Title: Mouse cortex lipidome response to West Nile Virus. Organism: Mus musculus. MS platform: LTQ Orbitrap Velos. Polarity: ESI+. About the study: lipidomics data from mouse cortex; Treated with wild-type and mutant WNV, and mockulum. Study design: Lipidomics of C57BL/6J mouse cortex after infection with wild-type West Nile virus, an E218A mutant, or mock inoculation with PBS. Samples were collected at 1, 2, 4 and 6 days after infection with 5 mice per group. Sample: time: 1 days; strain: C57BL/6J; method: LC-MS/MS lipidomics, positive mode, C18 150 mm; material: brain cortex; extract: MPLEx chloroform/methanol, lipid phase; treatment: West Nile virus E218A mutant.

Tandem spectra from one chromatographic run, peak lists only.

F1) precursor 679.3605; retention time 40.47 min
data <- data.frame(mz = c(253.2559, 291.1926, 312.1971, 336.0788, 372.3461, 455.2027, 459.4408, 493.4770, 517.4034, 527.9874, 535.5268, 542.5769, 547.4182, 574.4648, 577.2133, 581.4019, 591.3478, 594.0905, 605.4751, 619.4846, 620.9766, 623.3192, 636.2057, 647.5078, 660.7388, 661.6500, 662.4758, 663.2469),
  intensity = c(123, 111, 148, 100, 97, 79, 77, 129, 88, 107, 151, 102, 203, 144, 146, 229, 350, 139, 195, 137, 423, 105, 102, 110, 439, 999, 881, 124))

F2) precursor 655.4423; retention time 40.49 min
data <- data.frame(mz = c(307.1819, 417.4786, 461.5217, 466.3521, 474.1209, 491.1198, 497.2711, 498.4421, 504.3549, 531.5680, 557.5267, 568.3925, 570.2834, 572.4786, 581.5188, 582.3768, 591.5547, 593.6423, 595.4314, 597.3190, 599.3890, 609.6171, 611.5185, 623.6636, 625.1201, 638.2595, 638.9818, 639.8135),
  intensity = c(175, 191, 264, 209, 440, 219, 321, 293, 315, 246, 519, 264, 740, 223, 176, 210, 308, 172, 999, 804, 995, 170, 217, 336, 388, 470, 198, 227))

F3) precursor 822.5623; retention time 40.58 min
data <- data.frame(mz = c(183.9601, 386.3746, 496.4148, 604.4817, 681.5842, 700.4436, 763.4723, 779.4023, 804.5529),
  intensity = c(148, 25, 62, 23, 60, 26, 53, 95, 999))

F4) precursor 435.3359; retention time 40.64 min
data <- data.frame(mz = c(99.0479, 127.1350, 128.1206, 142.0759, 171.0753, 208.9845, 210.9109, 212.9423, 276.1360, 277.0706, 289.3332, 290.1627, 291.1643, 308.1810, 320.8916, 321.9418, 322.8773, 323.9437, 324.8432, 325.9620, 377.2416, 389.4306, 390.4406, 417.3781, 418.3472),
  intensity = c(28, 28, 26, 41, 43, 44, 112, 55, 78, 50, 21, 54, 86, 34, 339, 55, 999, 134, 366, 45, 36, 21, 38, 127, 121))

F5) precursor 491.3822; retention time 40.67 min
data <- data.frame(mz = c(193.0313, 205.9456, 255.1767, 325.2520, 357.3435, 377.7757, 392.2849, 399.2343, 419.4192, 428.2288, 431.3436, 433.1291, 433.9352, 435.4332, 445.4578, 446.3496, 446.9832, 448.2489, 449.3969, 455.4991, 456.3354, 463.4611, 471.1974, 473.3567, 474.3878, 482.3400, 483.1904, 491.3787),
  intensity = c(28, 31, 20, 22, 59, 44, 30, 46, 29, 59, 28, 99, 35, 38, 131, 496, 43, 21, 65, 122, 43, 52, 26, 999, 238, 33, 55, 584))

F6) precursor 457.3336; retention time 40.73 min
data <- data.frame(mz = c(170.0403, 174.0319, 205.9944, 252.2969, 318.3206, 325.2621, 374.2534, 375.3127, 440.3264, 441.2936),
  intensity = c(77, 71, 210, 39, 37, 172, 486, 21, 999, 118))

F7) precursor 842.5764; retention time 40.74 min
data <- data.frame(mz = c(99.8576, 120.9655, 121.1570, 147.8586, 184.0727, 195.0027, 207.9981, 309.3553, 669.5442, 720.6541),
  intensity = c(55, 75, 68, 58, 999, 165, 100, 55, 65, 71))

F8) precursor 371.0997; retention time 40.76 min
data <- data.frame(mz = c(101.0595, 111.0438, 116.9676, 118.9834, 129.0542, 133.0645, 192.8972, 195.0354, 266.9987, 268.9488, 268.9767, 285.0087, 299.0613, 310.9958, 329.0063, 339.3256, 355.0690),
  intensity = c(42, 69, 220, 25, 58, 22, 21, 999, 56, 88, 31, 490, 23, 67, 50, 47, 323))

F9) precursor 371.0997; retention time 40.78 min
data <- data.frame(mz = c(259.1782, 311.0829, 328.9379, 339.3836, 353.0266, 355.0207),
  intensity = c(58, 21, 160, 50, 54, 999))

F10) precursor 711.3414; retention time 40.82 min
data <- data.frame(mz = c(327.3937, 337.3344, 353.0020, 375.0726, 496.3390, 530.8366, 532.4799, 587.6112, 590.7032, 591.7070, 601.4312, 612.5740, 613.5301, 626.4225, 641.0837, 647.5056, 659.7159, 666.8948, 681.5065, 692.6333, 694.1973, 694.8743, 701.9138, 704.2980),
  intensity = c(30, 65, 21, 21, 20, 36, 49, 45, 46, 34, 21, 21, 158, 128, 38, 31, 26, 25, 27, 50, 999, 35, 96, 47))

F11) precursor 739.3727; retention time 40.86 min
data <- data.frame(mz = c(314.0705, 319.2936, 369.4245, 375.2942, 451.7251, 455.5310, 456.3136, 470.1561, 483.4351, 500.4092, 504.2333, 528.4263, 545.3752, 550.5717, 576.4225, 590.8472, 597.5909, 598.5751, 614.8563, 640.8044, 641.7114, 650.0355, 653.9854, 693.4048, 695.4647, 720.7383, 721.5455, 722.4297),
  intensity = c(164, 124, 116, 762, 115, 124, 119, 135, 120, 145, 170, 184, 155, 235, 142, 124, 999, 727, 198, 211, 167, 114, 294, 268, 179, 400, 351, 179))

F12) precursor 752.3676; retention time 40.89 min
data <- data.frame(mz = c(95.0855, 107.0844, 120.9655, 124.9996, 184.0727, 185.0770, 186.0782, 194.1135, 210.1093, 300.2264, 457.3754, 471.3540, 473.3687, 581.5056),
  intensity = c(39, 21, 26, 58, 999, 42, 29, 37, 29, 21, 51, 28, 108, 35))

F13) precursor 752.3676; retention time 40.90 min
data <- data.frame(mz = c(184.0063, 313.2321, 361.2220, 412.7591, 421.4044, 458.1834, 471.3176, 473.4174, 482.4207, 504.1243, 562.7784, 610.5753, 611.5486, 632.5662, 649.3131, 653.6442, 654.7679, 656.5358, 664.4640, 667.3301, 671.5547, 688.3857, 693.9307, 707.6896, 708.5333, 728.4680, 733.5480, 734.6514),
  intensity = c(824, 132, 146, 122, 159, 87, 139, 434, 93, 97, 116, 474, 321, 113, 93, 999, 504, 145, 245, 197, 103, 112, 133, 126, 150, 195, 268, 174))

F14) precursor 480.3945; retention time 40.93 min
data <- data.frame(mz = c(434.2961, 435.3279, 462.3852, 463.3430),
  intensity = c(178, 999, 36, 22))

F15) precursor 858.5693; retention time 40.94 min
data <- data.frame(mz = c(110.0213, 120.9657, 184.0728, 207.9974, 346.3317, 385.2632, 444.9926, 465.7324, 493.0691, 509.2065, 606.0948, 651.5322, 673.5153, 691.5358, 771.4930),
  intensity = c(37, 166, 82, 999, 23, 26, 23, 22, 21, 27, 26, 152, 363, 31, 43))

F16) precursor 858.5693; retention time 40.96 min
data <- data.frame(mz = c(207.9445, 500.2258, 509.2394, 651.5529, 672.4926, 673.5184, 691.5762, 760.5483, 771.5527, 840.5729),
  intensity = c(77, 22, 37, 179, 28, 999, 39, 128, 482, 42))

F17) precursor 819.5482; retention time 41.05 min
data <- data.frame(mz = c(222.0718, 349.3939, 457.3268, 507.1998, 519.2562, 535.1782, 539.1877, 551.5298, 564.6539, 578.3945, 584.2378, 633.2302, 634.6320, 696.4401, 699.5325, 704.6805, 706.5111, 721.6285, 732.4684, 733.9252, 746.5050, 760.5593, 761.7714, 773.4890, 784.2568, 787.7241, 801.6017, 808.8693),
  intensity = c(200, 130, 123, 211, 301, 114, 212, 143, 147, 197, 136, 331, 677, 360, 201, 193, 142, 189, 121, 182, 307, 465, 164, 239, 369, 133, 999, 199))

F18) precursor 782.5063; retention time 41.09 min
data <- data.frame(mz = c(184.0728, 219.1737, 260.1637, 303.1693, 346.1751),
  intensity = c(185, 999, 491, 218, 330))

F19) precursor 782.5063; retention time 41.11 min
data <- data.frame(mz = c(219.0401, 260.1044, 303.1512, 346.1383, 563.7289, 564.3375, 565.1441, 641.5825, 723.5146, 764.5111),
  intensity = c(51, 377, 88, 350, 85, 999, 38, 40, 49, 34))

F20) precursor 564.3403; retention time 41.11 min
data <- data.frame(mz = c(219.1736, 260.1636, 346.1751),
  intensity = c(999, 335, 288))

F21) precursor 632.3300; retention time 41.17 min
data <- data.frame(mz = c(135.0424, 197.1092, 205.1180, 265.3349, 266.0826, 285.2759, 296.1303, 297.1889, 321.2819, 336.2718, 404.1147, 427.2733, 450.2737, 464.2500, 466.7699, 475.2781, 486.4008, 532.7877, 543.7195, 544.4536, 547.1065, 558.5558, 562.3665, 570.0330, 570.7109, 576.3202, 588.0602, 614.5901),
  intensity = c(111, 116, 84, 245, 280, 150, 91, 91, 83, 67, 58, 135, 307, 135, 92, 135, 215, 135, 136, 279, 69, 55, 172, 107, 106, 999, 207, 453))

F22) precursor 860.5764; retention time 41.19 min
data <- data.frame(mz = c(207.9691, 219.1883, 509.1962, 511.3761, 522.2177, 641.4086, 642.4755, 650.4489, 652.9999, 653.6895, 673.5798, 674.6285, 675.6372, 692.4999, 719.7081, 762.4988, 772.5239, 773.6128, 777.6208, 780.9579, 801.1592, 816.6569, 817.4564, 818.1565, 830.8282, 842.7244, 843.6656, 860.5881),
  intensity = c(90, 66, 76, 70, 74, 50, 44, 48, 108, 119, 110, 165, 999, 61, 50, 243, 43, 587, 110, 50, 185, 45, 110, 62, 40, 180, 138, 240))

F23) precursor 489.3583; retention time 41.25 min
data <- data.frame(mz = c(205.9810, 208.0111, 294.2976, 350.3190, 388.2612, 406.2951, 436.3910, 471.3788, 472.3395, 473.3374, 489.3625),
  intensity = c(41, 74, 24, 363, 76, 252, 23, 681, 999, 49, 314))

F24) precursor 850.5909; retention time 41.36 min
data <- data.frame(mz = c(184.0338, 492.0069, 582.4333, 651.6797, 665.6476, 709.5861, 727.6669, 763.4398, 790.8728, 791.5886, 807.4159, 818.4629, 832.5562, 833.3602, 850.5845),
  intensity = c(61, 22, 26, 24, 269, 56, 28, 230, 23, 122, 54, 35, 999, 26, 510))

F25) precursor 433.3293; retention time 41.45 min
data <- data.frame(mz = c(85.1153, 99.0447, 127.0974, 141.0958, 148.9555, 209.0203, 210.9507, 274.0092, 275.0679, 289.0919, 293.2336, 307.1706, 318.9907, 320.9084, 322.8890, 416.2482),
  intensity = c(217, 121, 441, 485, 81, 41, 33, 29, 876, 999, 197, 204, 36, 287, 245, 94))

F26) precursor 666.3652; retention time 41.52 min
data <- data.frame(mz = c(147.1168, 159.0804, 215.1421, 223.0512, 241.0617, 244.9962, 271.2049, 279.1135, 297.1237, 321.0288, 335.1755, 377.0900, 397.0583, 433.1523, 453.1206, 509.1842, 565.2468, 621.3088),
  intensity = c(48, 31, 87, 262, 36, 35, 133, 246, 26, 21, 63, 53, 47, 306, 290, 507, 45, 999))

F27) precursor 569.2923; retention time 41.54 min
data <- data.frame(mz = c(401.1053, 457.1677, 513.2298),
  intensity = c(181, 999, 162))

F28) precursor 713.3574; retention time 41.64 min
data <- data.frame(mz = c(339.2658, 345.3761, 361.2319, 365.3133, 441.3530, 447.0686, 457.0998, 551.3163, 581.4398, 589.5078, 597.5447, 614.2874, 615.5677, 626.1841, 628.3365, 643.1504, 650.3589, 653.8208, 654.9263, 656.5272, 668.7230, 670.4777, 671.4282, 681.4720, 691.2467, 694.6561, 695.5310, 696.2867),
  intensity = c(88, 83, 112, 75, 110, 154, 131, 75, 76, 399, 115, 262, 535, 97, 148, 124, 999, 119, 176, 129, 150, 152, 98, 132, 113, 626, 171, 131))

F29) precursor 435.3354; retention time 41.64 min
data <- data.frame(mz = c(98.9840, 149.0229, 154.1220, 171.1486, 208.9522, 210.9494, 212.9458, 225.1475, 435.3340),
  intensity = c(999, 27, 49, 61, 63, 190, 56, 61, 22))

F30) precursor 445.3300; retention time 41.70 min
data <- data.frame(mz = c(139.0901, 141.1646, 170.1444, 206.1016, 240.2878, 287.2245, 289.1101, 307.1384, 362.2233, 363.3072, 382.2963, 385.3484, 389.4365, 402.0553, 427.3804, 428.3321, 429.3010),
  intensity = c(144, 63, 94, 158, 82, 32, 116, 178, 457, 40, 24, 39, 27, 24, 108, 999, 255))
